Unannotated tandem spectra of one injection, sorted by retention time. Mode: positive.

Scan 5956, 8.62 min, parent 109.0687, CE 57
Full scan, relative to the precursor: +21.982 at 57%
63.063	100
91.058	15

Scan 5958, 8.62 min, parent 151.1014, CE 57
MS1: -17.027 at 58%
59.068	9
60.075	9
86.057	12
87.063	68
88.069	95
105.096	9
106.080	5
133.069	11
134.075	100
151.101	10

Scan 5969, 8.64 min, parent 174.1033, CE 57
59.069	10
60.075	72
61.081	40
75.030	100
76.036	71
77.042	5
79.091	7
80.058	5
81.064	22
106.080	9
107.086	33
138.019	6
156.070	7
157.077	30
174.104	43

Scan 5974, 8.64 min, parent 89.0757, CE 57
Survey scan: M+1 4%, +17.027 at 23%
61.081	58
72.045	9
89.076	100

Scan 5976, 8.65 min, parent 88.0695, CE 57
60.075	59
70.029	6
70.065	13
88.069	100

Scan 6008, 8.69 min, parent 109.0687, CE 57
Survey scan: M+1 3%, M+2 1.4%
63.063	100
91.058	14
109.069	4

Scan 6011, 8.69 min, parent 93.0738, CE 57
57.370	50
62.255	53
81.296	61
93.074	100

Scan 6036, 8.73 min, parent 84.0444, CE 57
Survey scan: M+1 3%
56.050	51
84.044	100

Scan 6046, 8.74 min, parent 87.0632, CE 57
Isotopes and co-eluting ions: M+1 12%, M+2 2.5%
59.068	59
70.029	8
87.063	100

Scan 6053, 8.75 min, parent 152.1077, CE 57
59.065	6
59.068	23
60.072	17
60.075	14
61.081	8
86.058	24
87.060	52
87.063	50
88.067	69
88.069	74
89.076	85
105.074	12
106.077	48
106.102	9
107.086	6
134.073	53
135.081	100
152.107	12

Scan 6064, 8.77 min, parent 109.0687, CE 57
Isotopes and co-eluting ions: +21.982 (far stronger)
59.573	17
63.063	100
70.877	16
73.441	17
90.599	18

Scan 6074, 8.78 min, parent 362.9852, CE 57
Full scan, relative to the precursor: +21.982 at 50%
70.065	20
185.961	12
192.987	100
218.755	21

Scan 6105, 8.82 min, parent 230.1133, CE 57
70.065	100
213.087	4
230.113	21

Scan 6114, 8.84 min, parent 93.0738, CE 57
59.225	68
67.470	71
93.074	100

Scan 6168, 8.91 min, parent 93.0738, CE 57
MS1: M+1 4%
63.479	58
90.830	66
93.074	100

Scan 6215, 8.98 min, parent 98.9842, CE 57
73.040	1
98.984	100

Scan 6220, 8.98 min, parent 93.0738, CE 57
78.999	54
91.358	47
93.074	100

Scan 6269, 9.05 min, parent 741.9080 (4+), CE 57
687.381	7
687.626	5
712.142	8
712.394	9
737.413	7
737.656	6
741.909	100
882.484	5
909.829	5
910.156	10
915.837	12
916.164	22
916.495	15
948.862	15
949.190	34
949.519	27
952.015	11
952.516	8

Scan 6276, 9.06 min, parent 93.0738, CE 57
50.512	49
53.016	46
53.038	48
93.074	100

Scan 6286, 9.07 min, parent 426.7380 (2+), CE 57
70.065	100
86.096	5
127.087	13
155.081	9
398.227	6
426.739	24
698.396	7

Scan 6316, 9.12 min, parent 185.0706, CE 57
60.081	9
61.084	13
71.073	7
72.076	21
87.100	100
98.984	54
105.110	4
125.000	56
126.003	34

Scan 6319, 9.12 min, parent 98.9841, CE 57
98.984	100

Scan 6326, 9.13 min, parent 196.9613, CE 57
98.984	100

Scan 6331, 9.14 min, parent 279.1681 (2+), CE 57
70.065	100
84.044	7
84.081	31
86.096	9
129.102	10
130.086	7
147.113	7
149.024	6
199.108	5
200.140	10
227.103	6
279.168	38
331.235	5
340.187	4
460.275	9

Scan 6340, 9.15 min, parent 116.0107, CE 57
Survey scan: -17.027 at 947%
70.065	60
72.044	7
74.024	100
98.984	13

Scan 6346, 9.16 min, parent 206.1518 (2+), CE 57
58.065	26
59.073	2
60.081	7
67.054	2
70.065	19
84.044	2
84.081	29
86.096	3
116.053	2
128.107	2
138.092	3
143.154	2
146.982	10
183.149	3
184.157	5
195.149	2
206.152	100
241.155	7

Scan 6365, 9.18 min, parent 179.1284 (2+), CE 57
58.065	20
59.073	10
60.081	9
67.054	23
70.065	61
76.022	9
84.081	100
85.065	18
92.078	18
96.081	14
142.086	8
147.613	21
152.071	21
179.128	37
183.149	8
228.171	45
229.154	31
340.224	12

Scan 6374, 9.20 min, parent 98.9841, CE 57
62.963	1
98.984	100

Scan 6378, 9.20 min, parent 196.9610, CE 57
98.984	100

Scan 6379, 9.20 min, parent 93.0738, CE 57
51.510	95
62.759	86
75.246	100

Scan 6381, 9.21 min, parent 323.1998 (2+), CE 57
56.050	8
69.021	7
72.081	10
84.081	100
85.719	7
86.060	26
109.028	14
114.055	33
115.710	7
116.557	7
127.039	14
129.102	43
130.086	8
207.005	10
266.677	18
323.201	40
461.311	15
532.346	26

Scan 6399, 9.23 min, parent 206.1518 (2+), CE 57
58.065	21
59.990	2
60.081	5
67.055	1
70.065	16
73.028	1
84.081	22
86.096	3
98.096	2
108.689	1
116.053	1
128.107	2
138.091	3
146.982	10
184.156	4
185.129	2
206.152	100
241.155	7

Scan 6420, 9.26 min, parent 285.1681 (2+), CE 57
70.065	100
72.081	7
84.081	17
129.102	5
130.086	5
147.113	6
169.134	5
199.108	8
227.103	8
285.168	21
343.234	8

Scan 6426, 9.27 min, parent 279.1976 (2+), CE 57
60.056	15
70.065	81
71.049	4
86.096	16
112.087	7
116.070	3
149.023	3
175.119	6
225.171	3
270.684	5
279.197	100

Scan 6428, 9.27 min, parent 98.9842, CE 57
98.984	100

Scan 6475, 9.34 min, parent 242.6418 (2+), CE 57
58.065	57
67.054	12
70.065	14
74.024	10
84.081	66
88.039	39
116.034	6
128.107	6
134.045	13
153.612	10
185.129	21
234.129	9
240.170	25
242.642	100
306.217	14
334.212	6
351.240	9
369.250	12

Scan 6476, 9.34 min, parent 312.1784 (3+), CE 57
70.065	46
71.049	4
71.060	9
88.039	2
88.087	2
95.060	3
103.054	2
112.087	2
115.086	3
120.081	10
203.150	4
253.663	3
306.176	4
312.179	100
350.217	2
445.234	4

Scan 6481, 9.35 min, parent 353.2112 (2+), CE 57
70.065	26
71.049	3
71.060	8
75.055	1
88.087	1
95.060	2
103.054	3
112.087	2
115.087	4
116.070	2
120.081	18
158.093	1
177.102	2
203.150	2
255.041	4
309.672	2
353.211	100
660.360	2

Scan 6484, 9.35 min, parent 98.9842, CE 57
98.984	100

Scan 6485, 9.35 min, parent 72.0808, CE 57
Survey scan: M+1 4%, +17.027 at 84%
55.054	2
72.081	100

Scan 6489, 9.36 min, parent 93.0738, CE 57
84.980	60
93.074	100

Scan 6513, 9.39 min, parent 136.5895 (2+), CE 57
60.056	10
70.065	100
116.071	8
175.119	11

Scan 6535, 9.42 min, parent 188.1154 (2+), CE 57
56.050	29
58.065	33
59.073	14
60.081	23
84.044	100
100.076	19
100.592	53
102.055	42
117.102	41
130.050	22
133.597	43
156.108	14
165.113	44
169.097	21
183.149	53
188.116	34
228.170	21
246.181	19

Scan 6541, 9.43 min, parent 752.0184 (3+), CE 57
155.081	20
231.061	17
344.108	32
415.144	25
472.168	49
543.204	45
614.230	17
763.885	49
764.386	42
792.396	34
792.899	32
820.907	100
821.408	87
821.906	29
856.425	67
856.927	54
920.455	25
920.956	32

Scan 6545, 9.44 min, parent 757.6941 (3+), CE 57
229.082	18
344.109	30
415.146	26
472.168	47
543.205	48
614.231	21
763.885	50
764.386	39
792.397	36
792.897	30
820.908	100
821.408	89
821.907	32
856.426	61
856.926	57
857.428	21
920.456	27
920.957	25

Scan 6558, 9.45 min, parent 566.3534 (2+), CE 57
88.087	3
98.060	4
112.087	3
115.086	2
126.055	2
141.583	1
155.081	2
167.117	1
169.108	3
197.104	2
197.140	2
203.150	3
226.155	1
268.176	1
313.235	2
341.229	4
557.839	1
566.353	100

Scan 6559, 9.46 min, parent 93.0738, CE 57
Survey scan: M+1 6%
50.058	82
62.615	100
84.297	93

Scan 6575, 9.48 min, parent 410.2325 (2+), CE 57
70.065	23
71.049	2
71.060	4
103.054	2
112.087	3
115.086	4
120.081	18
127.087	2
136.061	3
140.082	2
169.110	2
190.097	2
197.104	2
218.408	5
284.330	2
410.233	100
467.272	2
483.632	2

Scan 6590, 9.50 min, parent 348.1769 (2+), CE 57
60.045	100
70.029	7
70.065	39
84.045	29
87.055	4
91.054	6
105.066	39
115.050	5
115.087	7
136.062	31
136.075	10
181.061	8
216.097	19
316.146	7
317.194	7
339.665	12
480.257	57
591.290	11

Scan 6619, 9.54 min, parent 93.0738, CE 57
54.146	97
64.648	100
73.152	97
87.113	97

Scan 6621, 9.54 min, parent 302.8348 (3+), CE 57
70.065	55
71.049	7
71.060	4
79.810	3
95.060	3
103.055	3
112.087	7
115.086	4
120.081	11
174.104	6
203.150	3
253.664	3
283.150	3
302.835	100
316.495	3
360.203	3
424.229	4
445.234	3

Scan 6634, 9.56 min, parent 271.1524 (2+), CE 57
70.065	100
84.081	19
129.102	6
130.086	5
147.113	5
199.108	8
227.103	7
271.153	17
315.202	8

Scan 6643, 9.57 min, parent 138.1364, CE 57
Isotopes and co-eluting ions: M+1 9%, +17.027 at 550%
55.992	3
60.075	30
61.081	4
92.124	6
109.052	4
110.060	7
138.136	100

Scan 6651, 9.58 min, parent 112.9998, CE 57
52.715	4
55.004	4
56.889	4
60.770	4
72.266	4
76.232	4
98.984	6
113.000	100

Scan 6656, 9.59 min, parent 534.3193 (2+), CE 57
83.060	6
84.044	27
86.096	7
98.060	5
101.071	4
112.087	4
115.086	6
116.071	3
126.055	7
127.087	5
171.113	4
181.061	4
187.144	5
198.087	4
199.071	4
203.150	10
237.135	4
534.320	100

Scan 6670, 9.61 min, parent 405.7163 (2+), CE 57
70.065	77
83.060	22
84.081	33
93.045	14
103.054	5
110.071	100
120.081	28
129.103	8
130.086	6
147.113	7
212.103	5
235.119	6
288.146	6
337.188	6
396.711	11
405.716	50
505.276	7
673.362	13

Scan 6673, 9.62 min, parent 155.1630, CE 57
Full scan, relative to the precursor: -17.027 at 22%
60.075	21
67.054	4
90.119	12
91.125	27
92.124	7
92.126	5
109.040	4
138.136	100
155.163	18

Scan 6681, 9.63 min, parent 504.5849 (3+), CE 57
114.055	51
119.049	12
129.102	100
130.086	12
136.076	48
147.113	11
171.076	18
181.060	13
460.898	48
461.234	31
504.582	91
577.816	20
635.329	68
635.832	39
690.846	35
691.341	22
699.850	96
700.350	66

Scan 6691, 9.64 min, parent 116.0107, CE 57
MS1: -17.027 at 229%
70.065	100
72.044	10
98.984	29

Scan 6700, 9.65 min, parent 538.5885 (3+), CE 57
122.071	16
155.081	16
157.097	12
162.102	17
167.092	11
195.088	17
235.119	15
361.693	38
362.193	10
509.576	11
509.909	11
510.217	14
538.588	100
552.777	30
553.278	20
625.324	19
722.370	15
892.376	19

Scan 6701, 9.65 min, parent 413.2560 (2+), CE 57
70.065	100
71.060	10
84.044	4
86.097	6
115.086	7
126.102	5
183.124	4
397.735	7
413.256	99

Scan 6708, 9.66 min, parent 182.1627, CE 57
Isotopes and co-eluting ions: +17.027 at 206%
51.023	11
60.056	26
77.109	100
122.896	10
123.114	18
182.164	58

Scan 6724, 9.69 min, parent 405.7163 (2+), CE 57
70.065	83
83.060	21
84.081	34
93.045	14
103.054	8
110.071	100
120.081	25
129.102	11
130.086	6
141.102	6
147.113	6
167.081	5
235.119	7
288.146	6
337.187	7
396.712	9
405.717	55
673.366	14

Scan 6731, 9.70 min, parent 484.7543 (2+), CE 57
70.065	47
86.060	5
92.729	2
95.060	3
112.087	7
114.055	3
115.086	5
140.081	2
476.238	12
476.742	3
484.754	100
568.568	2

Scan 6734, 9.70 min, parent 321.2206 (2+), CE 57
55.054	16
70.065	49
72.081	100
84.081	44
129.102	29
143.118	29
147.113	6
171.113	22
226.155	6
236.168	16
321.220	14
471.329	42
542.366	6

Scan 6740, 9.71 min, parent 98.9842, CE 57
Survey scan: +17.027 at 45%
98.984	100

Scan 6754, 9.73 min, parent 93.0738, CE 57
71.859	40
93.074	100

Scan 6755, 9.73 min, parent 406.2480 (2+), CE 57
70.065	100
74.071	5
83.060	6
84.044	4
84.081	6
86.096	5
110.071	22
112.087	5
120.081	5
342.219	5
406.249	93

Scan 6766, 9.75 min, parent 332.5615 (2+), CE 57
78.034	7
80.049	16
96.044	11
97.029	16
98.984	5
106.029	6
119.035	9
123.055	100
136.062	77
428.039	17

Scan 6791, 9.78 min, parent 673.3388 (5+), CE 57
240.096	1
243.127	1
251.113	1
253.164	1
259.152	1
269.121	1
525.303	1
628.261	2
661.726	2
664.338	1
664.735	1
669.928	2
670.132	1
670.332	1
673.331	100
684.601	1
894.365	1
1554.671	1

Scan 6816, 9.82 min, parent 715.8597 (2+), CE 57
101.071	2
129.102	12
141.102	11
169.097	9
173.130	2
240.134	5
276.155	6
311.169	3
476.273	4
680.340	4
706.850	3
707.351	2
715.859	100
1006.502	2
1120.541	3
1155.546	2
1191.588	2
1262.631	2

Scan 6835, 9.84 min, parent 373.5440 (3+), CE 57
77.856	1
85.562	1
88.039	2
88.087	3
95.060	4
112.087	1
115.051	2
115.086	4
120.081	12
152.081	2
297.892	2
344.518	5
373.544	100
431.297	2
537.284	6
537.785	4

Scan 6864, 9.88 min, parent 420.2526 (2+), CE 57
70.065	94
72.081	6
84.081	96
129.102	100
169.097	5
200.139	24
320.686	51
321.188	11
420.256	5
543.310	6
640.366	41
641.369	5

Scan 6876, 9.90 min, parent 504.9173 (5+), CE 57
192.114	2
203.150	3
242.161	4
280.101	1
306.190	2
311.297	1
424.304	3
452.298	4
453.296	2
495.914	2
501.514	3
501.715	1
502.113	1
504.918	100
611.286	2
619.630	4
1764.207	2
2424.030	2

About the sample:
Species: Homo sapiens
Acquired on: Thermo Q Exactive HF hybrid Orbitrap
Study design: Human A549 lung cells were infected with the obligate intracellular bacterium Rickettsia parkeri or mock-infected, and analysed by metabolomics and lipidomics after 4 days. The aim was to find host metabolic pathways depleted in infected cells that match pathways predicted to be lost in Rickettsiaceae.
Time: 4 days
Material: A549 cells
Strain: A549
Treatment: mock infection (DMEM only)
Run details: genotype: Human
Study: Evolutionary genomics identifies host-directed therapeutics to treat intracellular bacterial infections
